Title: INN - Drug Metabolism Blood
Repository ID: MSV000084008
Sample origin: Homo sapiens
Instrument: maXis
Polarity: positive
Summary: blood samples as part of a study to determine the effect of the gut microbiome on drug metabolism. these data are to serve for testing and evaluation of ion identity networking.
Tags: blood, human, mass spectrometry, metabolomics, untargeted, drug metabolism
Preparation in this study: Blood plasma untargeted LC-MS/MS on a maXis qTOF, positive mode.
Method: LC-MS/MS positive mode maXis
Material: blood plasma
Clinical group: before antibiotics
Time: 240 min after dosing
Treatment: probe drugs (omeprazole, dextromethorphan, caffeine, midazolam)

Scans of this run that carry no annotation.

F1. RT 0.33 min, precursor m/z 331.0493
strong (>30%): 331.0518
medium (5-30%): 225.0539 243.0641 261.0823 287.0495 305.0670
weak (<5%): 155.0485 165.0348 182.0297 183.0450 192.0839 199.0683 201.0502 207.0440 211.0549 231.0664 269.1033 327.8937

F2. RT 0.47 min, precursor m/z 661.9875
strong (>30%): 659.9813
medium (5-30%): 160.0618 171.0366 315.0742 366.1120 418.7487 436.9009 487.9994 520.0301 528.0566 560.9307 622.0266 659.9265 660.1417

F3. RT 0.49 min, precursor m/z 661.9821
strong (>30%): 659.9860
medium (5-30%): 203.0469 219.0325 287.0332 315.0749 378.9232 433.9283 466.0167 522.9648 528.8833 557.0579 622.0314 622.0749 659.9336

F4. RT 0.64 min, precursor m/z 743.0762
strong (>30%): 644.0088
medium (5-30%): 122.0594 207.0181 324.0496 396.9894 409.0673 412.9420 537.0338 554.9924 566.8305 631.4920 633.9869 643.5219 645.0122 655.9174 664.0325 672.9881 693.9841

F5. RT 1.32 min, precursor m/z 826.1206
strong (>30%): 622.0372 623.0315
medium (5-30%): 146.0597 163.0007 184.0717 188.0777 205.0987 249.0605 290.9195 331.9536 616.8311 643.9937 679.8171 682.9343 707.4919 722.7679 753.8129 776.4789

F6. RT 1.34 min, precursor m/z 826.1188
strong (>30%): 622.0267
medium (5-30%): 175.0303 188.0714 189.0733 205.0977 600.9575 621.9769 623.0291 644.0250
weak (<5%): 493.0019 573.4596 598.9811

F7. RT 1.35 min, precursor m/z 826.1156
strong (>30%): 188.0668 205.0947 622.0266
medium (5-30%): 146.0563 200.9700 231.8603 472.9733 548.9447 623.0378 624.0333 644.0123 677.9532 724.0422 781.7734
weak (<5%): 204.9943 205.1875 651.0433 652.7130

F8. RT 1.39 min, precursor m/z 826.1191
strong (>30%): 622.0284
medium (5-30%): 188.0672 205.0973 206.0984 623.0263
weak (<5%): 506.3079 644.0115

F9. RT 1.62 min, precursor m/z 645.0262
strong (>30%): 442.8356 474.9858 504.7586 537.4890 560.8120 566.8425 627.5587 642.1649

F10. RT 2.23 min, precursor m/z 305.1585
strong (>30%): 305.1593
medium (5-30%): 231.9873 262.9159
weak (<5%): 244.8812 262.9721

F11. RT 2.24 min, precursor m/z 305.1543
strong (>30%): 305.1588
medium (5-30%): 82.9456 219.1030 223.1035 303.1519
weak (<5%): 286.1024

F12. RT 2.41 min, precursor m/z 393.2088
strong (>30%): 393.2102
medium (5-30%): 135.0082 205.8270 207.1128 306.8490 313.2060 323.1042 324.9972 332.1380 355.0461

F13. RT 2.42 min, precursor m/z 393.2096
strong (>30%): 393.2106
medium (5-30%): 147.9804 228.0922 344.7151 365.0340
weak (<5%): 190.0098 216.8683 279.0684 288.9601 306.9657 324.9927

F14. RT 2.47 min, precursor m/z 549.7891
strong (>30%): 296.1492 549.7819
medium (5-30%): 110.0702 151.0983 158.0885 169.0753 175.1191 251.1411 258.1054 313.2169 315.0016 324.1484 358.9109 386.2478 420.8555 472.7383 528.5306 543.2276

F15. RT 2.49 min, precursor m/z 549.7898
strong (>30%): 549.7889
medium (5-30%): 110.0718 140.1092 159.0752 189.0833 264.8954 272.1821 293.0194 296.1021 296.1520 324.1438 372.9561 385.4531 421.4685 474.9064 481.7562 499.1495 534.7647

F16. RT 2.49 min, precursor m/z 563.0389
strong (>30%): 293.0146 294.0184
medium (5-30%): 262.9807 294.9932 314.9930 316.9895 421.0648 444.8782 473.9139 482.8538 484.9527 560.7701
weak (<5%): 375.0292 383.9859 442.8960 450.9702 459.8920

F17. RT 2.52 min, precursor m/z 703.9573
strong (>30%): 274.0901 292.1006 644.0106
medium (5-30%): 126.0547 144.0652 155.0361 173.0646 186.0758 197.0391 201.1288 204.0874 214.0873 215.0530 428.2398 607.6672 627.3420 645.0107 646.0013

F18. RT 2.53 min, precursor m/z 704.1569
strong (>30%): 644.0063
medium (5-30%): 135.0026 144.0645 158.9652 173.1241 179.0363 204.0907 217.0779 226.1221 231.0963 274.0871 292.1110 318.2112 410.2381 607.6653 607.9978 645.0075 646.0296

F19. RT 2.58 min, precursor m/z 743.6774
strong (>30%): 743.6760
medium (5-30%): 182.0870 240.1325 310.1199 346.2028 416.8767 500.2760 506.2746 540.8295 559.4857 611.7844 623.2761 674.6796 676.3184 680.3408 694.3623 713.5528 740.6439

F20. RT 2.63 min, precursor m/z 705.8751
strong (>30%): 644.0079 645.0190
medium (5-30%): 126.0494 196.1097 197.1266 376.2039 390.9017 394.2058 396.2542 440.2732 491.2855 491.7685 604.3550 636.8715 644.8296 686.1477 703.9108 705.8708

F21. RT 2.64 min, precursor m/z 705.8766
strong (>30%): 644.0138
medium (5-30%): 173.1357 197.0494 257.1326 271.1735 491.2598 519.7803 567.9872 568.3250 637.3539 645.0228 654.8201
weak (<5%): 121.0307 264.1344 511.2794 565.0027 639.3753 686.8744

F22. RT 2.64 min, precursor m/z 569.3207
strong (>30%): 569.3191
medium (5-30%): 201.1226 228.1294 232.1004 324.9821 365.1405 368.0946 370.1502 402.2955 430.9522 454.0372 486.9828 501.8622 510.8354 530.2963 549.1267 564.1813 565.4448

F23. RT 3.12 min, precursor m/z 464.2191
strong (>30%): 297.1230 464.2191
medium (5-30%): 132.0632 143.0190 146.0936 177.1052 216.0135 237.1025 247.0259 267.0114 298.1154 299.1246 309.9334 335.1839 339.0333 343.1331 384.9733 389.0535

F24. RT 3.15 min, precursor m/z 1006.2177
strong (>30%): 644.0116
medium (5-30%): 246.1087 259.1015 268.9585 487.2297 500.8286 545.3753 585.3051 589.0484 643.9274 645.0107 772.8361 799.7854 865.4660 917.1353 920.5750 925.5794 973.8602

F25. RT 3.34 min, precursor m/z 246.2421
strong (>30%): 246.2390
medium (5-30%): 83.0218
weak (<5%): 148.0926

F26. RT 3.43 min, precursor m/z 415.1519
strong (>30%): 142.9386
medium (5-30%): 147.1183 185.1318 192.8963 214.1679 239.1530 266.9727 281.8448 285.0612 312.9222 313.2051 339.2653 353.2137 371.9606 379.9854 392.0361 413.2871

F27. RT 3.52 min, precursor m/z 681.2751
strong (>30%): 429.1641
medium (5-30%): 120.0789 133.9826 180.1022 274.1055 274.8820 285.1211 299.1488 347.1084 430.1695 459.2666 518.7434 552.8607 564.8481 587.2249 587.2507 608.1960 634.0172

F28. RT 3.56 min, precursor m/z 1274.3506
strong (>30%): 1255.3444 1274.3333
medium (5-30%): 221.1337 268.1435 292.1054 316.1288 334.1316 848.6906 1222.1051 1223.1526 1223.7626 1233.2150 1252.0397 1253.3553 1261.1150 1264.9381 1268.7563 1270.0475

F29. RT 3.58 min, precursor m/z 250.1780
strong (>30%): 250.1765
medium (5-30%): 80.9449 123.0825 129.0209 158.9980 190.8438 211.0939 223.1244 231.1780 247.3017
weak (<5%): 207.9818

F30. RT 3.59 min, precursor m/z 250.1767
strong (>30%): 250.1771
weak (<5%): 119.0865 163.0156 192.8401 223.0009 248.1590

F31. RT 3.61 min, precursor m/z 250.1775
strong (>30%): 250.1757
medium (5-30%): 81.0726 125.0868 179.0590 190.8521 208.1167 230.8964 232.9576 245.1035
weak (<5%): 112.0110

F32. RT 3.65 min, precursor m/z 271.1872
strong (>30%): 271.1867
medium (5-30%): 95.0888 105.0708 119.0521 148.0315 195.1369 204.1447 212.2363 225.1891 267.9034 269.2087
weak (<5%): 251.1997 267.1023

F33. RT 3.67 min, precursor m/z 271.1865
strong (>30%): 271.1879
medium (5-30%): 104.0089 137.0939 153.1644 177.0321 253.2056 255.1355 255.1768
weak (<5%): 174.9076

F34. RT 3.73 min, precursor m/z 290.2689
strong (>30%): 290.2681
medium (5-30%): 90.9763 222.9747 242.2419 246.2515
weak (<5%): 202.0827

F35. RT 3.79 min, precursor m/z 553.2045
strong (>30%): 377.1691 553.2025
medium (5-30%): 80.9460 213.0271 273.1130 287.2122 305.2367 357.2735 378.1710 391.1376 418.8856 469.1837 487.1927 488.1989 489.1703 490.7891 533.1973
weak (<5%): 373.0775

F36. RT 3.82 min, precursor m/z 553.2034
strong (>30%): 553.1987
medium (5-30%): 221.0032 278.8888 285.0154 331.1595 349.0274 354.8878 371.1740 375.1919 377.1717 378.1843 381.2989 401.1945 417.1654 418.2126 465.2173 487.1919 508.1972

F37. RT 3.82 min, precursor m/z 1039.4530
strong (>30%): 531.2205 532.2260
medium (5-30%): 533.2194 706.3983 844.2458 863.4739 908.2386 936.7957 1000.9311 1001.6178
weak (<5%): 211.1440 472.7242 583.0731 747.3981 763.0076 926.2001 943.0313 950.8662

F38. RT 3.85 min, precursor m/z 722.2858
strong (>30%): 299.1389 418.1429
medium (5-30%): 273.1235 287.1371 300.1411 312.3836 401.7343 406.1443 419.1470 420.1416 421.1442 436.1393 559.2615 704.2728 705.2822
weak (<5%): 212.1381 339.1411 404.3755

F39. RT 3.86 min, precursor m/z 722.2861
strong (>30%): 287.1380 299.1365 418.1445
medium (5-30%): 85.0298 273.1168 300.1439 315.1303 317.0930 355.1531 419.1417 435.2678 509.1132 513.0288 631.1385 661.1016 704.2862 705.2812 706.9073

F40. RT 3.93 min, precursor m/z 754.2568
strong (>30%): 299.1398 450.1142 584.2622 585.2657
medium (5-30%): 190.1173 286.1300 287.1297 300.1391 301.1379 317.1004 319.0978 329.0989 420.9843 451.1188 468.1322 586.2762 736.2416 754.2496

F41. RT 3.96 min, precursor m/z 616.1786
strong (>30%): 477.9840 540.0062 616.1790
medium (5-30%): 80.9486 128.9859 178.9530 208.9660 228.9228 268.9305 288.9300 309.9494 332.9362 371.9658 388.1900 455.9884 478.1069 501.0531 558.0195

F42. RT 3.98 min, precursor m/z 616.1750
strong (>30%): 455.9912 616.1735
medium (5-30%): 107.0839 130.0578 246.9855 254.9315 274.9361 286.9340 290.9369 296.9351 329.9638 393.9710 423.8487 468.6760 497.2515 581.1921 596.2167 599.7735

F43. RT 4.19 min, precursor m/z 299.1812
strong (>30%): 299.1856
medium (5-30%): 153.0493 153.0876 178.8843 185.1286 195.1363 214.8646 232.8772 253.1734 282.1382 297.2372

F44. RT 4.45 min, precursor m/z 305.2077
strong (>30%): 305.2091
medium (5-30%): 174.8784 238.8672 239.0589 245.1068 246.1962 289.2031 303.2609

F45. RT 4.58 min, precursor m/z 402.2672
strong (>30%): 283.2661 402.2639
medium (5-30%): 167.9086 183.0062 184.0725 211.0565 245.1455 283.2181 287.1911 299.0326 301.2572 304.1977 311.3069 338.2378 354.0014 356.2521 384.1526 385.2549

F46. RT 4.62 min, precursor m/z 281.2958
strong (>30%): 281.2939
medium (5-30%): 83.0856 85.1022 100.0739 109.1022 161.1329 190.1835 211.0705 216.8625 237.1650 263.2458

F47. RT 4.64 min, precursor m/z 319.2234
strong (>30%): 319.2218
medium (5-30%): 83.0268 149.1153 241.1029 260.9344 283.1083 285.2266 287.1427 300.1998

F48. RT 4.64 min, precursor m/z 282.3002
strong (>30%): 80.9500 83.0227 85.0295 99.1204 141.1292 155.1452 190.1614 196.9878 225.2218 246.9942 259.9772 271.1721 282.3002

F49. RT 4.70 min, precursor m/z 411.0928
strong (>30%): 184.9743 189.0917 209.1322 248.8989 287.2005 299.2777 308.9579 338.2444 349.3108 351.7926 353.2839 375.1437 375.2937 385.9099 387.1091 393.3077 409.2755

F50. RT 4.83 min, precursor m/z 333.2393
strong (>30%): 333.2423
medium (5-30%): 107.0534 169.1207 197.1410 197.1908 198.9971 241.2728 284.9265 314.0826
weak (<5%): 261.2626

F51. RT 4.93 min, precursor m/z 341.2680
strong (>30%): 341.2650
medium (5-30%): 123.0453 131.0908 171.9927 179.1812 298.1543 325.2537 339.1278
weak (<5%): 279.1393

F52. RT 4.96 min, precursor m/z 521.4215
strong (>30%): 521.4283
medium (5-30%): 179.1405 202.0411 263.2680 279.2256 294.8890 322.2674 351.2040 387.2705 424.8231 467.1383 476.9681 477.2343 487.3641 489.2536 519.2900 519.4026 519.8592

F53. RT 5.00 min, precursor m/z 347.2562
strong (>30%): 347.2561
medium (5-30%): 216.1178 277.2175 291.2289 302.0157 327.7463 336.9290 345.2180 345.2383 345.2656
weak (<5%): 157.0072

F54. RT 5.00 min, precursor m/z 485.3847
strong (>30%): 131.0889 155.1075 175.1111 229.1248 257.2314 264.2487 265.2260 277.2173 280.2317 292.2329 297.1396 321.2448 337.2748 353.3146 413.3416 423.3424 431.3572 449.3554

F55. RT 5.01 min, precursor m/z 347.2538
strong (>30%): 347.2547
medium (5-30%): 135.9296 173.9561 174.0105 194.9939 302.0167
weak (<5%): 305.9897 321.8756 345.0766

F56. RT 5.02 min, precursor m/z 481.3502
strong (>30%): 481.3487
medium (5-30%): 99.0814 165.1250 175.1510 273.2311 279.2440 287.2371 291.2207 299.1440 321.2504 339.2537 366.3064 433.9961 465.3603 467.3747 478.2659 478.3625 479.3340

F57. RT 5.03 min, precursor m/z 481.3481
strong (>30%): 339.2539 481.3506
medium (5-30%): 97.1018 195.1719 225.0114 277.2137 279.2115 286.2238 299.2405 340.2533 424.3427 465.3535 466.3770 467.3694 478.3420 479.2242 479.3399 479.4277

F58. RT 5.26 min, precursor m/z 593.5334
strong (>30%): 575.5209 593.5319
medium (5-30%): 163.1151 171.0846 203.1256 226.9515 246.2292 279.2296 280.2285 321.2220 335.1830 392.2286 432.3026 537.4213 555.4291 559.4065 576.5204 591.4326

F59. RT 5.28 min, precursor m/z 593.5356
strong (>30%): 593.5314
medium (5-30%): 81.0537 287.2080 295.2439 312.7626 393.1915 410.2465 415.3296 429.3319 430.8105 448.3597 493.5759 497.2220 546.4472 552.3382 555.0413 575.5167 576.5203

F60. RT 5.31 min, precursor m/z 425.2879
strong (>30%): 425.2849
medium (5-30%): 109.0990 117.9610 137.0564 184.9530 213.0390 251.1988 273.1958 301.1372 343.3299 387.3182 389.3398 398.2756 405.3372 423.1880
weak (<5%): 407.3736
